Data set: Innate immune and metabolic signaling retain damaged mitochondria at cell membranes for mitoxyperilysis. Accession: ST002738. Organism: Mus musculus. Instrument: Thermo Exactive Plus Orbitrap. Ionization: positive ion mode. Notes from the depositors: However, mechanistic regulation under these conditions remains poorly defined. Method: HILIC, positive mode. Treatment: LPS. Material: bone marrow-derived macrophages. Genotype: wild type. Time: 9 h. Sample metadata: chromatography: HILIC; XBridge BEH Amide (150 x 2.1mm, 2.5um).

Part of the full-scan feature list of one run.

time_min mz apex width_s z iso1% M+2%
8.71 177.0434 2.9e5 18 - - -
8.74 256.8202 4.2e5 18 - - -
8.74 490.2430 3.3e5 14 - - -
8.74 179.0404 2.4e5 14 - - -
8.78 246.1517 1.2e6 44 1 13 -
8.78 338.0493 6.2e5 14 - - -
8.78 610.1820 6.0e5 134 - - -
8.78 340.0464 4.9e5 16 - - -
8.78 217.1043 4.9e5 46 - - -
8.78 336.0522 3.7e5 14 - - -
8.78 261.1302 3.3e5 53 - - -
8.78 713.0645 2.6e5 16 - - -
8.82 98.0712 9.2e5 18 - - -
8.82 99.0552 8.9e5 18 - - -
8.82 240.0451 6.0e5 18 - - -
8.82 74.0797 3.6e5 37 - - -
8.86 344.2058 2.0e6 16 1 18 -
8.86 321.1299 1.2e6 12 - - -
8.86 135.0804 9.6e5 16 - - -
8.86 299.1481 9.5e5 14 - - -
8.86 165.0757 7.1e5 14 - - -
8.86 195.1225 4.3e5 41 - - -
8.86 203.1388 2.7e5 32 - - -
8.90 700.5696 1.6e6 14 1 46 -
8.90 194.0811 1.3e6 9 - - -
8.90 722.5515 7.5e5 14 1 41 -
8.90 239.1484 4.8e5 37 - - -
8.90 682.5586 4.0e5 14 - - -
8.90 250.0929 3.8e5 23 - - -
8.90 284.2060 3.0e5 35 - - -
8.90 232.1361 2.3e5 42 - - -
8.94 101.0709 1.1e6 18 - - -
8.94 76.0392 6.3e5 16 - - -
8.94 120.0655 6.0e5 12 - - -
8.94 151.0964 2.8e5 32 - - -
8.94 283.1743 2.3e5 25 - - -
8.94 86.0838 2.3e5 21 - - -
8.98 81.0447 2.6e6 18 - - -
8.98 85.0396 1.9e6 18 - - -
8.98 163.0978 4.8e5 18 - - -
8.98 100.0630 3.8e5 16 - - -
8.98 72.0682 2.8e5 12 - - -
9.01 314.3408 2.9e5 55 - - -
9.05 219.9406 3.6e5 14 - - -
9.05 221.9377 3.5e5 46 - - -
9.05 238.0891 3.1e5 23 - - -
9.05 611.1821 2.6e5 146 - - -
9.13 150.0549 3.5e6 39 1 9 -
9.13 327.0054 1.3e6 21 - - -
9.13 140.1307 2.4e5 39 - - -
9.13 265.0788 2.3e5 60 - - -
9.13 152.9898 2.2e5 65 - - -
9.17 173.0784 3.2e5 39 - - -
9.17 521.3347 2.6e5 46 - - -
9.21 183.0991 4.8e5 56 - - -
9.21 218.1206 3.0e5 28 - - -
9.21 212.9534 2.4e5 21 - - -
9.24 254.9377 1.0e6 30 - - -
9.24 348.9873 8.2e5 23 - - -
9.24 370.9692 5.9e5 21 - - -
9.24 74.1134 2.9e5 28 - - -
9.24 312.8961 2.4e5 25 - - -
9.28 408.1941 1.4e6 14 1 22 -
9.28 379.0689 1.1e6 16 - - -
9.28 393.1581 1.0e6 14 1 21 -
9.28 115.0502 4.4e5 21 - - -
9.28 114.0371 3.0e5 14 - - -
9.28 531.0780 2.7e5 12 - - -
9.28 373.0608 2.6e5 12 - - -
9.28 163.0979 2.5e5 23 - - -
9.32 290.1413 7.5e5 33 - - -
9.32 885.5432 6.2e5 35 1 48 -
9.36 605.5499 2.5e5 62 - - -
9.40 603.5337 7.5e5 35 1 46 -
9.44 113.0708 2.4e5 30 - - -
9.48 575.5021 3.9e5 23 1 46 -
9.48 311.1051 2.4e5 19 - - -
9.48 854.5717 2.2e5 16 - - -
9.51 577.5178 8.8e5 28 1 39 -
9.51 859.5269 6.2e5 28 1 50 -
9.51 857.5112 3.2e5 23 1 55 -
9.51 881.5099 3.0e5 28 1 43 -
9.55 130.0862 2.7e6 65 1 6 -
9.55 270.3148 9.7e5 26 1 22 -
9.55 224.0290 2.8e5 14 - - -
9.55 831.4967 2.5e5 16 - - -
9.55 340.0463 2.4e5 33 - - -
9.55 385.2727 2.3e5 16 - - -
9.59 138.9064 1.4e6 46 - - -
9.59 140.9034 9.6e5 44 - - -
9.59 204.1050 6.2e5 42 - - -
9.59 96.9217 5.2e5 67 - - -
9.59 338.0493 3.1e5 30 - - -
9.59 549.4874 2.9e5 21 - - -
9.63 82.9448 3.5e6 70 - - -
9.63 281.0947 3.3e6 14 1 16 -
9.63 83.0603 2.0e6 30 - - -
9.63 132.1018 1.4e6 117 - - -
9.63 305.1521 9.9e5 12 - - -
9.63 327.1340 4.9e5 9 - - -
9.63 127.0501 4.1e5 63 - - -
9.63 174.0582 3.1e5 12 - - -
9.63 325.0584 2.4e5 12 - - -
9.67 533.2846 2.3e6 12 1 27 -
9.67 555.2656 1.3e6 12 - - -
9.67 272.1308 8.7e5 44 - - -
9.67 511.3024 6.3e5 12 - - -
9.67 556.3595 6.2e5 9 - - -
9.67 199.1803 5.7e5 67 - - -
9.67 247.1105 4.0e5 9 - - -
9.67 493.2917 3.7e5 9 - - -
9.71 258.2785 1.2e6 44 1 22 -
9.71 217.9855 6.9e5 12 - - -
9.71 166.0861 6.0e5 16 - - -
9.71 161.0184 3.5e5 12 - - -
9.71 146.0923 2.7e5 70 - - -
9.75 339.1363 7.8e5 14 - - -
9.75 812.5393 6.1e5 44 1 48 -
9.75 361.1181 4.0e5 9 - - -
9.75 384.1941 3.8e5 9 - - -
9.75 174.0218 3.2e5 28 - - -
9.79 256.9347 3.5e5 28 - - -
9.79 834.5216 2.8e5 35 - - -
9.79 806.4893 2.4e5 28 - - -
9.82 750.5395 5.3e5 12 - - -
9.82 311.2571 4.1e5 12 - - -
9.82 746.5070 2.6e5 12 - - -
9.82 280.1848 2.6e5 28 - - -
9.82 752.5556 2.5e5 9 - - -
9.82 159.1127 2.3e5 159 - - -
9.86 146.9802 1.0e6 60 - - -
9.86 240.2065 7.4e5 53 - - -
9.86 724.5243 5.9e5 14 1 48 -
9.86 808.5802 4.0e5 12 1 49 -
9.86 125.0709 3.7e5 23 - - -
9.86 293.1900 3.3e5 19 - - -
9.90 144.9821 2.6e6 65 - - -
9.90 786.5975 1.9e6 12 1 49 24
9.90 104.9922 1.8e6 42 - - -
9.94 138.0913 1.8e6 120 - - -
9.94 758.5660 1.7e6 12 1 46 -
9.94 782.5642 9.2e5 12 1 48 -
9.94 746.6036 6.6e5 12 1 46 -
9.94 245.1490 4.5e5 14 - - -
9.94 519.5372 4.1e5 21 - - -
9.94 718.5716 4.0e5 9 - - -
9.94 768.5496 2.9e5 12 1 59 -
9.94 267.1308 2.7e5 9 - - -
9.94 154.0862 2.3e5 42 - - -
9.98 734.5678 2.5e6 14 1 37 10
9.98 702.5408 7.9e5 12 1 54 -
9.98 746.5679 7.6e5 16 1 44 -
9.98 754.5322 7.4e5 9 1 48 -
9.98 744.5518 7.2e5 12 1 56 -
9.98 756.5488 3.4e5 14 - - -
9.98 144.0654 3.3e5 12 - - -
9.98 192.0687 3.2e5 9 - - -
9.98 766.5331 3.0e5 9 - - -
10.02 704.5198 9.8e5 9 - - -
10.02 728.5178 5.7e5 9 - - -
10.02 720.5522 4.6e5 12 - - -
10.02 103.9555 4.3e5 51 - - -
10.02 316.7754 2.9e5 56 - - -
10.02 716.5203 2.8e5 9 - - -
10.06 718.5359 7.7e5 14 1 41 -
10.06 217.1543 4.0e5 58 - - -
10.06 291.1154 3.7e5 12 - - -
10.06 692.5205 3.0e5 9 - - -
10.06 310.1146 2.2e5 49 - - -
10.10 200.8590 3.2e5 53 - - -
10.10 690.5041 2.8e5 9 - - -
10.10 374.7340 2.7e5 51 - - -
10.13 155.1541 2.0e6 32 1 10 -
10.13 230.2474 1.9e6 30 1 14 -
10.13 198.8620 9.6e5 60 - - -
10.13 727.5702 5.5e5 9 1 41 -
10.13 353.1156 5.1e5 23 - - -
10.13 314.7784 4.8e5 53 - - -
10.13 814.6850 4.4e5 19 - - -
10.13 508.3028 3.6e5 9 - - -
10.13 528.1795 3.0e5 14 - - -
10.17 226.1910 2.4e6 65 - - -
10.17 323.1085 1.8e6 12 - - -
10.17 134.0599 1.4e6 53 1 9 -
10.17 256.8201 1.3e6 63 - - -
10.17 150.0583 1.2e6 12 - - -
10.17 196.8649 9.1e5 60 - - -
10.17 368.1662 7.6e5 12 - - -
10.17 785.6500 6.5e5 14 1 62 -
10.17 258.8171 5.6e5 60 - - -
10.17 360.3614 5.6e5 19 - - -
10.17 345.0903 5.5e5 14 - - -
10.17 243.1823 4.9e5 26 2 28 -
10.17 381.1614 4.3e5 12 - - -
10.17 382.2001 3.5e5 51 - - -
10.17 396.1974 3.2e5 12 - - -
10.17 312.7814 2.7e5 56 - - -
10.17 485.3577 2.6e5 19 - - -
10.21 309.1258 1.6e6 19 1 15 -
10.21 184.0729 7.9e5 23 - - -
